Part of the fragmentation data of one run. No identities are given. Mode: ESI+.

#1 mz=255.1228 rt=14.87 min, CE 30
Ion m/z:
206.724,226.191
INTENSITY:
96,100

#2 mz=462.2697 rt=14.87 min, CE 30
Ion m/z:
75.033,88.112,102.128,123.079,124.882,146.113
INTENSITY:
35,100,57,35,34,34

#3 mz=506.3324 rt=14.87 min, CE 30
Ion m/z:
59.060,74.555,88.112,107.377,335.943
INTENSITY:
25,23,100,22,25

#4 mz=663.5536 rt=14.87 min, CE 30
Ion m/z:
383.142,439.203,440.206,495.265,496.269,551.329,552.331,607.391,608.395,663.559
INTENSITY:
5,31,2,100,12,52,8,22,5,29

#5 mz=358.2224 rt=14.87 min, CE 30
Ion m/z:
59.061,73.987,88.112,127.989
INTENSITY:
46,29,100,31

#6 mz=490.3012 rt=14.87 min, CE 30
Ion m/z:
59.060,83.941,88.112,93.968,99.044,305.033,339.989
INTENSITY:
56,32,100,29,28,28,34

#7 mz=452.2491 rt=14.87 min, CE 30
Ion m/z:
50.620,53.712,89.060,103.840,133.086
INTENSITY:
69,78,100,71,83

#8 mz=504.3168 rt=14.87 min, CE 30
Ion m/z:
61.892,88.112,102.127,123.080,199.863
INTENSITY:
26,100,36,26,25

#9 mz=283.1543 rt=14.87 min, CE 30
Ion m/z:
54.736,60.990,64.627,120.542,129.598,220.624,244.521
INTENSITY:
96,97,82,92,88,83,100

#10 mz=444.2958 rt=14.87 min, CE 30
Ion m/z:
59.061,88.112,102.128,312.837
INTENSITY:
100,84,50,39

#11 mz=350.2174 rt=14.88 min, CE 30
Ion m/z:
67.555,81.787,130.177,158.199,160.986,182.849,195.260
INTENSITY:
98,95,100,95,94,96,99

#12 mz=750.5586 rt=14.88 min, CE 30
Ion m/z:
88.112,164.009,169.013,298.266,351.287,427.298,465.712,707.507
INTENSITY:
100,4,3,2,3,2,3,3

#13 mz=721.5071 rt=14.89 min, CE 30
Ion m/z:
164.704,573.972
INTENSITY:
92,100

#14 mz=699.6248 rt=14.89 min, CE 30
Ion m/z:
97.054,113.059,124.022,601.660
INTENSITY:
59,100,55,49

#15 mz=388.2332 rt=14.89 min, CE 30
Ion m/z:
51.005,53.862,59.482,80.581,88.112,108.484,197.205
INTENSITY:
15,14,14,14,100,13,16

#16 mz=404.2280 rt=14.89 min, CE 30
Ion m/z:
59.060,63.016,71.105,88.112,102.128,187.159,208.060,212.933,239.291
INTENSITY:
45,33,40,100,47,35,33,39,35

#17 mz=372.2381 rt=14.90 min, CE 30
Ion m/z:
88.112,102.128,117.010,130.082
INTENSITY:
100,26,22,26

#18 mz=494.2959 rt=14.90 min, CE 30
Ion m/z:
102.128,165.060,349.064,463.214,490.683
INTENSITY:
84,91,100,72,70

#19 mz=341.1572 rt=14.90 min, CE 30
Ion m/z:
64.067,66.171,72.589,77.726,80.542,99.610,177.387,321.302,341.155
INTENSITY:
75,70,70,77,87,86,87,88,100

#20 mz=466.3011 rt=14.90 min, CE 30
Ion m/z:
80.048,119.946,283.264,293.737,344.957
INTENSITY:
72,70,100,82,70

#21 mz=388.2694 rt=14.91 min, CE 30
Ion m/z:
57.089,58.631,82.183,88.112,102.127,196.421,223.716,276.623,375.487
INTENSITY:
13,16,13,100,15,17,14,16,14

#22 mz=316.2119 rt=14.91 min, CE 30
Ion m/z:
88.112,97.064,118.860,316.216
INTENSITY:
100,67,74,73

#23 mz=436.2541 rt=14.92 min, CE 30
Ion m/z:
57.070,71.086,149.023,167.034
INTENSITY:
9,17,100,20

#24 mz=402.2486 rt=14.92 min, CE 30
Ion m/z:
50.044,88.112,102.127,204.062
INTENSITY:
30,100,61,23

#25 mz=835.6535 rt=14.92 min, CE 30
Ion m/z:
102.055,184.073,245.226,281.996,371.351,591.571,592.570,619.565,760.300
INTENSITY:
78,7,5,5,5,100,8,18,5

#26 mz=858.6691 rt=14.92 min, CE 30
Ion m/z:
184.073,277.627
INTENSITY:
100,18

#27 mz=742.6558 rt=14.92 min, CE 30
Ion m/z:
88.112,102.589,134.152
INTENSITY:
100,3,3

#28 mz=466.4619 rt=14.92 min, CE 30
Ion m/z:
97.064,118.838,283.260,341.904,466.462
INTENSITY:
6,5,8,7,100

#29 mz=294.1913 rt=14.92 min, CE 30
Ion m/z:
56.638,61.227,77.055,96.918
INTENSITY:
91,88,100,88

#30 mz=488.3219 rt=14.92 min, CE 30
Ion m/z:
84.817,88.112,88.151,96.737,133.641,243.738,417.890
INTENSITY:
38,100,39,33,33,37,34

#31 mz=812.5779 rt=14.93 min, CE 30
Ion m/z:
85.101,86.096,120.966,124.036,184.073,221.985,222.014,591.567,711.533,812.590
INTENSITY:
4,3,16,5,54,4,100,11,4,6

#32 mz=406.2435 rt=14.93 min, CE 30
Ion m/z:
67.184,67.234,74.676,74.863,77.006,82.999,88.112,131.332
INTENSITY:
42,48,55,46,42,37,100,39

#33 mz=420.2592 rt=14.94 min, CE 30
Ion m/z:
78.427,88.112,123.081,305.854
INTENSITY:
46,100,56,49

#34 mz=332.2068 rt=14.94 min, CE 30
Ion m/z:
88.112,111.045,169.086
INTENSITY:
100,80,95

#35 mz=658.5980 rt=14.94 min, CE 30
Ion m/z:
89.060,133.086,177.112,215.873,265.034
INTENSITY:
100,88,29,22,22

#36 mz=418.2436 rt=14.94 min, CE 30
Ion m/z:
72.003,74.097,86.909,88.112
INTENSITY:
24,29,22,100

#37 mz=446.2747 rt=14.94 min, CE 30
Ion m/z:
58.256,60.396,88.112,93.216,97.796,255.842,288.108
INTENSITY:
26,22,100,21,32,19,21

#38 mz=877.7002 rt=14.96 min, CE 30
Ion m/z:
92.419,364.407,530.784,777.882
INTENSITY:
85,94,90,100

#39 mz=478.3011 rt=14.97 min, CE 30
Ion m/z:
88.112,104.002,109.065,113.060,114.000,316.934,374.224
INTENSITY:
100,5,7,6,5,5,5

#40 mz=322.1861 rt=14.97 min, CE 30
Ion m/z:
158.474,168.341,189.977,295.485
INTENSITY:
86,91,100,97

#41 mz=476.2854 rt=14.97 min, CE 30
Ion m/z:
59.060,88.112,128.978,161.975
INTENSITY:
58,100,46,44

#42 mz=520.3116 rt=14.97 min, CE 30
Ion m/z:
88.112,102.128,123.081,487.041
INTENSITY:
100,50,47,46

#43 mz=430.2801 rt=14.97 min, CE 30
Ion m/z:
73.036,88.112,100.623,113.507,141.694
INTENSITY:
22,100,23,23,24

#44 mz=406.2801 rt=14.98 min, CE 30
Ion m/z:
68.540,88.112,92.773,187.347,318.176,351.202
INTENSITY:
37,100,49,39,40,43

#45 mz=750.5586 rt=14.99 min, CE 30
Ion m/z:
88.112,101.942,120.966,125.079,164.009,441.233,512.176,707.498
INTENSITY:
100,2,8,3,10,3,3,11

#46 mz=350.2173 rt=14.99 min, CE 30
Ion m/z:
51.227,70.640,107.934,135.142,171.408
INTENSITY:
92,75,84,83,100

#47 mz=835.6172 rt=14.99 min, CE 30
Ion m/z:
102.055,591.572,592.567,617.708,619.568,696.466,790.726
INTENSITY:
86,100,10,9,30,9,9

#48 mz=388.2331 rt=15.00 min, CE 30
Ion m/z:
59.056,88.112,135.131,169.086
INTENSITY:
14,100,14,16

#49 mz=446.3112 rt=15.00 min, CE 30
Ion m/z:
59.060,88.112,102.128,426.490
INTENSITY:
18,100,40,19

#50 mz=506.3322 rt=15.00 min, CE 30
Ion m/z:
63.577,67.542,88.112,123.080,135.363,171.704,183.760,228.484,312.047
INTENSITY:
21,21,100,28,23,22,27,23,23

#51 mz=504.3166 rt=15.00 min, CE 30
Ion m/z:
59.060,74.096,88.112,102.128,214.032,445.350
INTENSITY:
32,34,100,45,26,26

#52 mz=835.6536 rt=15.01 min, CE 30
Ion m/z:
102.055,245.976,280.959,591.572,619.568
INTENSITY:
68,16,15,100,60

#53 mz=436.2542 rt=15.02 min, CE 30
Ion m/z:
71.086,149.023,167.034,314.148
INTENSITY:
20,100,28,7

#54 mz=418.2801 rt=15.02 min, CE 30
Ion m/z:
59.060,74.096,88.112,102.127
INTENSITY:
52,27,100,47

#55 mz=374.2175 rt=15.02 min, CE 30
Ion m/z:
59.060,86.109,88.112,99.044,102.128,130.106,134.992
INTENSITY:
39,26,100,34,52,30,29

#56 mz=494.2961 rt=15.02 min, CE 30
Ion m/z:
52.896,60.795,88.112,183.863
INTENSITY:
78,71,100,78

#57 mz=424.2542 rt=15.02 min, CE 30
Ion m/z:
53.938,70.045,89.060,91.992,105.891,133.086,341.324,392.206
INTENSITY:
49,55,74,50,61,100,58,53

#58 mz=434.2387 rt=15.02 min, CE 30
Ion m/z:
59.060,60.081,74.096,88.112,97.065,191.898
INTENSITY:
29,31,50,100,32,32

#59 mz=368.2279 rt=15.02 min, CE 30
Ion m/z:
88.111,130.029,177.262,338.006
INTENSITY:
100,82,93,95

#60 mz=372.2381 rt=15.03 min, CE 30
Ion m/z:
50.705,54.079,67.886,81.756,84.248,88.112,142.649,155.608,310.556,339.606
INTENSITY:
20,20,24,19,20,100,22,20,19,20

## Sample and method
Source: Caenorhabditis elegans
MS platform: Thermo Orbitrap ID-X Tribrid
This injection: material: whole worms (day 1 adults); medium: NGM plates with OP50, 51 mM NaCl; genotype: osm-8(dr170) mutant; time: day 1 adult; method: positive mode lipidomics, C18; chromatography: Reversed phase; Thermo Accucore Vanquish C18+ UHPLC (100 x 2.1mm, 1.5um)
Project: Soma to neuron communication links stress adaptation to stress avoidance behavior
